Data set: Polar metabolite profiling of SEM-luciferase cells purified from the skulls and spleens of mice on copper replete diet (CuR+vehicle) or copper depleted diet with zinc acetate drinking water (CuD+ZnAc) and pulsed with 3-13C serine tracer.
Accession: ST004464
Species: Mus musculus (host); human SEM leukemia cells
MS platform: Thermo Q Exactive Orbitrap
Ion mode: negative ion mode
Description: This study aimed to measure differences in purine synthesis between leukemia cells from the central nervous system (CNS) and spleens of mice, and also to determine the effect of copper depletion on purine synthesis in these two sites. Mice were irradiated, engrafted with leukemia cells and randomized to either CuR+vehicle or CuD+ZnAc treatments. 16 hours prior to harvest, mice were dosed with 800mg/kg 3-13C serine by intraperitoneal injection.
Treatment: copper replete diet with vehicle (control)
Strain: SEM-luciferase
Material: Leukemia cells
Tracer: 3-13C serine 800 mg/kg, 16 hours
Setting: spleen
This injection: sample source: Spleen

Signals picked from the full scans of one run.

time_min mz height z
11.35 128.968 3.7e6 1
11.37 220.940 1.1e7 1
11.37 210.973 3.9e6 -
11.45 147.030 5.6e6 -
11.53 409.044 6.3e6 1
11.54 88.988 3.6e7 -
11.56 96.960 1.0e7 -
11.58 128.036 7.6e6 -
11.58 391.034 4.5e6 1
11.62 96.960 1.1e7 -
11.62 186.005 3.8e6 1
11.64 135.030 6.0e6 -
11.66 154.015 4.4e7 1
11.66 216.015 1.7e7 1
11.66 123.009 7.4e6 1
11.66 124.017 7.0e6 1
11.66 125.025 4.9e6 1
11.68 333.047 3.7e6 1
11.72 111.009 6.5e6 -
11.76 191.020 8.9e7 -
11.80 504.932 1.2e7 1
11.80 251.962 9.2e6 2
11.82 482.962 7.5e6 1
11.82 155.993 6.5e6 -
11.82 192.023 6.0e6 -
11.84 128.036 7.1e6 -
11.84 135.030 5.7e6 -
11.89 122.991 4.7e6 -
11.89 197.977 3.4e6 -
11.91 106.996 6.8e7 -
11.91 155.993 1.1e7 -
11.99 110.991 1.0e7 1
11.99 122.991 7.0e6 -
11.99 168.984 3.4e6 -
12.01 153.997 3.7e8 1
12.01 106.996 8.2e7 1
12.01 152.989 8.6e6 -
12.03 123.999 4.7e7 1
12.03 138.986 3.7e6 1
12.05 197.987 8.4e8 1
